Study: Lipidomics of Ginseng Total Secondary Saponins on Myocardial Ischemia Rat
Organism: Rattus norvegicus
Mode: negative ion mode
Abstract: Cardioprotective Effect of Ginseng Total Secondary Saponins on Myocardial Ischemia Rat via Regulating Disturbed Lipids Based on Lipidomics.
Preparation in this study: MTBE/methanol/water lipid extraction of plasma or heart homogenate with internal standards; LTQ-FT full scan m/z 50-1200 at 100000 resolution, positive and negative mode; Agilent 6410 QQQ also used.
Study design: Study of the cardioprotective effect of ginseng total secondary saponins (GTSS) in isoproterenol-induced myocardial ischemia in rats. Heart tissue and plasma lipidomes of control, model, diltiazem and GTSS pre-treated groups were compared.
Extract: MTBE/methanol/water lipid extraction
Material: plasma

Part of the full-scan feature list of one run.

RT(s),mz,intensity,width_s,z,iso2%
815,859.219,4.7e3,9,3,-
815,859.035,4.3e3,6,3,-
815,859.148,4.3e3,7,3,-
815,860.042,4.0e3,6,2,-
815,859.134,4.0e3,7,3,-
815,860.050,3.8e3,5,3,-
815,859.996,3.8e3,8,2,-
815,860.129,3.4e3,7,3,-
815,861.189,3.1e3,5,-,-
815,861.157,3.0e3,7,-,-
815,860.374,2.9e3,6,-,-
815,861.111,2.5e3,6,2,-
816,888.716,1.4e4,6,-,-
816,945.674,9.5e3,9,-,-
816,860.804,9.0e3,6,2,-
816,860.822,7.0e3,8,-,-
816,1011.641,6.4e3,11,-,-
816,903.717,5.6e3,10,-,-
816,859.335,4.2e3,8,-,-
816,859.346,4.1e3,9,-,-
816,860.032,4.0e3,8,2,-
816,859.401,3.9e3,8,2,-
816,859.164,3.8e3,8,3,-
816,860.893,3.7e3,8,3,-
816,860.076,3.6e3,6,1,-
816,859.266,3.5e3,8,1,-
816,859.231,3.5e3,10,1,96
816,858.949,3.4e3,9,3,-
816,858.979,3.4e3,7,3,-
816,859.243,3.3e3,5,-,-
816,858.756,3.2e3,8,3,-
816,859.079,2.9e3,6,3,-
816,860.435,2.8e3,8,2,-
816,859.048,2.5e3,9,3,-
817,705.616,1.0e4,4,1,-
817,920.650,5.7e3,11,-,-
817,934.641,5.3e3,12,-,-
817,857.200,4.2e3,9,-,-
818,846.661,1.3e4,7,1,30
818,1026.225,1.2e4,6,-,-
818,734.592,1.1e4,4,-,-
818,684.589,8.0e3,7,-,-
818,656.576,7.4e3,5,-,-
818,928.656,6.9e3,8,-,-
818,428.344,6.4e3,4,-,-
818,718.636,4.1e3,4,-,-
818,1026.327,4.0e3,5,-,-
818,908.625,2.4e3,5,-,-
819,873.680,1.1e4,12,1,-
819,1065.267,8.5e3,4,1,-
819,693.593,2.7e3,6,-,-
820,1042.245,1.4e4,6,1,73
820,512.627,1.2e4,5,2,-
820,1093.243,1.1e4,5,1,-
820,728.642,8.5e3,8,-,-
820,1026.183,6.0e3,5,-,-
820,1017.223,5.7e3,5,1,-
820,1015.227,4.8e3,4,-,-
820,1026.304,2.4e3,5,-,-
820,1028.296,2.1e3,7,-,-
821,771.639,9.2e3,5,-,-
823,984.744,6.6e3,6,1,-
823,694.636,6.6e3,6,-,-
823,668.621,5.4e3,4,-,-
823,748.570,2.5e3,8,-,-
824,931.666,1.5e4,6,1,28
824,957.669,6.8e3,6,-,-
824,999.654,5.3e3,6,-,-
824,436.859,5.2e3,6,-,-
824,921.637,3.7e3,6,-,-
825,1009.683,1.4e4,7,1,24
825,738.662,1.0e4,7,1,-
825,912.718,8.2e3,7,1,-
825,958.688,7.6e3,6,1,-
825,1010.760,4.2e3,5,-,-
825,666.641,3.4e3,6,-,-
825,1025.655,2.7e3,12,-,-
825,873.996,1.5e3,4,-,-
826,702.618,1.3e4,7,1,33
826,780.634,1.3e4,8,1,-
826,729.637,1.1e4,6,1,-
826,751.658,9.3e3,6,1,-
826,902.730,5.5e3,5,-,-
826,948.658,4.0e3,6,-,-
826,887.696,2.5e3,8,-,-
826,873.870,2.0e3,5,-,-
826,873.565,1.6e3,7,-,-
827,719.631,1.4e4,5,1,-
827,1002.756,5.9e3,5,-,-
827,938.693,4.2e3,5,-,-
827,958.668,2.9e3,8,-,-
827,856.664,1.7e3,10,-,-
827,873.475,1.3e3,11,-,-
827,829.582,1.1e3,5,-,-
829,696.607,3.5e3,4,-,-
829,723.626,3.4e3,5,-,-
829,832.665,2.3e3,10,-,-
829,966.663,2.3e3,10,-,-
829,719.487,2.1e3,6,-,-
829,568.363,1.4e3,15,-,-
830,831.597,7.2e3,31,-,-
830,890.682,4.9e3,5,1,-
830,1033.751,4.4e3,4,-,-
830,874.688,3.3e3,3,-,-
830,966.718,3.2e3,5,-,-
830,828.502,3.1e3,12,-,-
830,610.419,1.6e3,9,-,-
831,784.512,1.1e4,74,1,-
831,916.703,9.0e3,8,1,26
831,779.520,4.7e3,36,-,-
831,965.198,3.1e3,7,1,-
831,784.623,2.5e3,11,-,-
831,941.638,2.0e3,18,-,-
832,716.474,7.4e3,36,1,-
832,978.756,6.8e3,5,1,-
832,774.483,4.0e3,65,-,-
832,939.643,3.7e3,32,-,-
832,627.409,2.8e3,18,-,-
832,870.549,2.7e3,13,-,-
832,879.596,2.0e3,7,-,-
832,836.657,1.7e3,13,-,-
833,857.677,1.1e4,23,1,-
833,854.579,6.1e3,28,1,-
833,786.639,3.6e3,7,-,-
833,829.505,1.8e3,14,-,-
833,828.581,1.7e3,29,-,-
833,853.501,1.4e3,10,-,-
834,960.745,1.2e4,5,1,-
834,803.565,8.0e3,67,-,-
834,682.636,4.9e3,4,-,-
834,943.722,4.1e3,5,-,-
834,762.522,2.8e3,44,-,-
834,802.505,2.4e3,8,-,-
834,836.564,2.0e3,45,-,-
835,986.761,7.5e3,8,1,-
835,716.634,5.8e3,4,1,-
835,1009.751,5.3e3,7,-,-
835,794.651,5.1e3,8,-,-
835,743.653,2.6e3,4,-,-
837,747.567,5.5e3,59,-,-
837,788.640,4.6e3,7,-,-
837,877.697,4.3e3,8,-,-
837,744.424,4.1e3,11,-,-
837,742.567,2.8e3,7,-,-
837,505.333,2.2e3,23,-,-
837,748.627,1.3e3,8,-,-
837,747.483,1.3e3,17,-,-
838,707.614,1.3e4,7,1,-
838,942.816,8.4e3,7,1,-
838,955.713,7.9e3,9,1,-
838,779.614,5.7e3,7,1,-
838,820.584,5.4e3,5,-,-
838,710.624,5.2e3,5,-,-
838,904.715,3.9e3,8,-,-
838,737.642,3.6e3,8,1,-
838,695.665,3.2e3,7,-,-
838,695.780,1.7e3,7,-,-
838,694.931,1.2e3,5,-,-
840,752.595,1.2e4,8,1,34
840,830.612,1.2e4,8,1,-
840,648.631,7.6e3,8,1,-
840,776.544,7.1e3,7,-,-
840,778.599,6.7e3,7,-,-
840,738.663,4.7e3,7,-,-
840,769.586,3.4e3,8,-,-
840,716.491,1.7e3,35,-,-
840,694.306,1.6e3,9,-,-
840,724.645,1.6e3,12,-,-
840,695.837,1.2e3,4,-,-
841,884.722,6.3e3,7,1,-
841,1036.729,2.5e3,5,-,-
841,745.427,1.9e3,15,-,-
841,719.534,1.7e3,8,-,-
841,694.348,1.2e3,7,-,-
841,713.441,1.1e3,9,-,-
842,1012.779,4.7e3,9,1,-
844,832.498,2.4e3,44,-,-
844,719.488,1.1e3,7,-,-
845,1116.265,1.5e4,7,1,92
845,1168.265,1.3e4,7,1,48
845,1167.265,1.0e4,5,-,-
845,804.579,3.5e3,35,-,-
845,1025.167,2.2e3,9,-,-
845,610.419,2.1e3,47,-,-
845,1117.217,1.3e3,5,-,-
845,1100.322,1.3e3,7,-,-
846,696.652,1.3e4,8,1,-
846,1138.285,6.6e3,5,1,93
846,1089.246,6.4e3,7,1,97
846,816.510,4.3e3,42,-,-
846,549.636,3.7e3,7,2,-
846,757.668,2.9e3,5,-,-
846,854.513,1.6e3,12,-,-
846,1100.342,1.0e3,9,-,-
847,730.649,3.3e3,7,-,-
847,833.501,1.4e3,7,-,-
849,747.662,5.8e3,5,1,-
849,766.611,3.3e3,5,-,-
849,844.627,2.7e3,5,-,-
850,965.198,8.6e3,8,1,54
850,855.661,3.8e3,4,-,-
850,673.483,1.5e3,9,-,-
852,850.562,4.7e3,44,-,-
852,792.533,1.5e3,11,-,-
853,985.709,4.3e3,4,1,-
854,1011.766,1.5e4,7,1,18
854,1012.728,7.7e3,7,1,-
854,996.767,4.5e3,10,1,-
854,1009.798,3.3e3,7,-,-
855,988.776,1.2e4,8,1,16
856,1015.795,2.3e3,11,-,-
858,754.694,3.6e3,7,-,-
858,802.505,1.9e3,31,-,-
860,1038.744,3.1e3,7,1,-
860,1011.721,1.4e3,14,-,-
861,886.555,3.1e3,35,-,-
861,418.293,1.3e3,10,-,-
862,790.655,2.6e3,5,-,-
862,792.495,2.1e3,21,-,-
862,750.528,1.3e3,11,-,-
864,739.658,3.3e3,9,1,-
864,712.638,3.2e3,7,1,-
864,805.478,2.9e3,33,-,-
864,801.452,1.6e3,28,-,-
865,815.507,8.0e3,66,-,-
866,904.576,3.7e3,32,-,-
866,858.712,2.9e3,5,-,-
866,885.733,2.8e3,5,-,-
867,852.500,4.5e3,40,-,-
867,961.708,3.5e3,8,-,-
867,815.555,1.3e3,10,-,-
868,610.373,8.3e3,236,-,-
868,988.727,7.1e3,11,1,-
868,855.597,5.3e3,43,-,-
868,801.503,4.6e3,43,-,-
868,971.738,3.8e3,8,-,-
868,832.597,1.9e3,9,-,-
868,801.541,1.3e3,5,-,-
868,829.505,1.3e3,17,-,-
869,962.712,3.6e3,7,-,-
869,775.487,2.7e3,25,-,-
870,982.788,6.4e3,7,1,-
870,894.548,2.9e3,12,-,-
870,817.514,1.7e3,11,-,-
871,1016.809,3.1e3,7,1,-
871,883.495,2.7e3,39,-,-
871,905.580,2.0e3,13,-,-
871,724.683,1.7e3,7,-,-
871,776.480,1.5e3,9,-,-
872,1014.744,5.4e3,9,1,-
872,1013.782,4.6e3,8,1,-
873,844.742,8.6e3,7,1,-
873,505.333,1.9e3,39,-,-
875,418.295,9.8e2,10,-,-
876,1173.251,1.2e4,4,1,94
876,1165.265,5.9e3,3,-,-
876,1190.284,5.9e3,4,1,-
876,1164.267,4.2e3,7,-,-
876,1163.267,2.8e3,5,-,-
876,1193.281,2.5e3,7,-,-
876,745.483,1.8e3,24,-,-
877,985.798,6.5e3,8,1,-
877,1011.816,2.9e3,8,-,-
877,936.730,2.6e3,8,-,-
878,858.713,2.6e3,8,1,-
879,1017.812,2.2e3,5,-,-
880,780.524,1.6e3,23,-,-
880,568.363,1.6e3,28,-,-
882,898.581,2.0e3,15,1,-
882,836.567,1.6e3,34,-,-
883,678.361,1.8e3,19,-,-
884,964.728,1.0e4,9,1,-
884,937.708,6.6e3,8,1,-
884,990.744,6.0e3,9,1,22
885,963.724,2.9e3,9,-,-
887,947.737,7.5e3,9,1,-
887,973.754,3.7e3,11,1,-
887,750.528,1.6e3,12,-,-
888,923.737,2.4e3,5,-,-
888,792.533,1.4e3,23,-,-
888,879.598,1.3e3,13,-,-
890,707.554,3.2e3,10,-,-
892,717.583,1.1e4,8,1,-
897,886.555,1.6e3,9,-,-
899,815.507,7.4e3,16,1,-
899,923.738,6.1e3,5,1,-
899,905.580,1.7e3,17,-,-
899,940.649,1.7e3,12,-,-
900,940.727,1.0e4,10,1,-
900,820.741,4.3e3,7,1,-
900,913.708,4.0e3,5,1,-
900,828.502,2.7e3,12,-,-
900,883.495,2.1e3,12,-,-
900,836.567,1.7e3,8,-,-
901,851.566,2.1e3,16,-,-
901,968.751,1.7e3,7,-,-
902,713.474,1.3e4,13,1,35
902,898.581,2.2e3,13,-,-
903,740.493,5.4e3,10,1,-
903,853.579,5.1e3,9,-,-
903,801.502,3.4e3,8,-,-
903,828.555,3.0e3,9,-,-
903,852.500,3.0e3,11,1,-
904,774.484,3.8e3,11,-,-
904,779.520,3.3e3,10,-,-
904,678.361,1.7e3,12,-,-
905,1013.830,1.1e4,8,1,22
905,939.724,5.5e3,10,-,-
905,896.774,2.9e3,4,-,-
905,610.419,2.6e3,11,-,-
905,879.597,1.4e3,13,-,-
906,885.552,3.8e3,17,-,-
906,850.484,1.9e3,13,-,-
906,951.681,1.7e3,7,-,-
906,802.505,1.6e3,9,-,-
907,966.744,7.5e3,14,1,-
907,870.549,2.9e3,8,-,-
909,949.752,6.7e3,9,1,-
909,976.772,2.5e3,8,-,-
911,899.736,1.2e4,8,1,-
911,916.727,6.9e3,10,1,-
911,889.708,5.2e3,11,-,-
912,925.753,3.3e3,7,-,-
914,942.743,4.2e3,7,1,-
914,890.712,2.5e3,9,-,-
915,915.724,2.1e3,4,-,-
918,976.837,9.8e3,10,1,-
918,950.821,2.7e3,10,1,-
918,568.363,1.4e3,11,-,-
918,792.534,1.4e3,10,-,-
919,779.520,4.1e3,30,-,-
919,611.377,3.2e3,13,-,-
919,805.478,2.8e3,17,-,-
919,898.581,2.7e3,15,-,-
919,845.676,1.7e3,12,-,-
919,805.581,1.4e3,8,-,-
920,883.495,2.1e3,26,-,-
922,801.502,3.9e3,26,-,-
922,852.500,3.5e3,13,-,-
923,828.502,2.2e3,45,-,-
923,951.679,1.2e3,12,-,-
923,837.569,1.1e3,8,-,-
924,894.548,2.4e3,20,-,-
924,905.579,2.2e3,8,-,-
925,850.484,1.3e3,12,-,-
926,968.760,2.6e3,13,-,-
926,832.497,1.9e3,20,-,-
929,939.644,3.9e3,15,1,-
929,853.503,1.7e3,54,-,-
930,828.574,1.8e3,20,-,-
931,976.837,8.8e3,11,1,-
932,853.579,9.3e3,21,1,-
932,600.391,2.8e3,14,-,-
932,1093.895,1.8e3,9,-,-
932,953.839,1.4e3,8,-,-
934,740.494,1.4e4,19,1,-
934,828.555,6.0e3,11,1,16
934,1002.851,2.2e3,9,-,-
935,744.424,2.5e3,50,-,-
936,1119.910,3.2e3,9,-,-
936,804.579,2.2e3,22,-,-
937,678.361,1.7e3,32,-,-
940,836.568,1.8e3,16,-,-
941,891.723,8.0e3,8,1,-
941,905.579,1.6e3,10,-,-
942,918.743,9.6e3,10,1,-
942,901.752,9.2e3,7,1,-
942,944.759,4.2e3,9,1,-
942,927.769,3.1e3,9,-,-
942,879.597,1.6e3,21,-,-
943,917.740,2.4e3,4,-,-
943,748.570,2.1e3,12,-,-
948,780.524,1.4e3,9,-,-
950,801.502,3.1e3,24,1,-
950,894.548,2.3e3,7,-,-
950,792.495,1.2e3,9,-,-
951,969.827,4.3e3,8,-,-
951,995.842,3.4e3,5,-,-
951,964.836,1.9e3,13,-,-
951,860.696,1.7e3,16,-,-
952,968.824,4.3e3,9,-,-
952,776.480,1.5e3,5,-,-
954,505.333,2.8e3,8,-,-
954,828.572,1.5e3,9,-,-
955,717.479,1.0e3,9,-,-
960,742.500,1.7e3,23,-,-
960,941.642,1.5e3,8,-,-
960,748.571,1.2e3,16,-,-
962,775.487,2.4e3,13,-,-
963,836.567,2.0e3,19,-,-
964,954.852,9.4e3,10,1,21
965,1004.868,4.6e3,11,1,-
965,780.524,1.9e3,28,-,-
966,1095.909,6.6e3,10,1,-
966,928.837,5.5e3,11,1,-
966,601.394,1.6e3,8,-,-
967,1121.926,5.3e3,16,1,-
967,968.824,4.5e3,7,-,-
967,995.843,3.0e3,9,-,-
969,1046.841,2.7e3,8,-,-
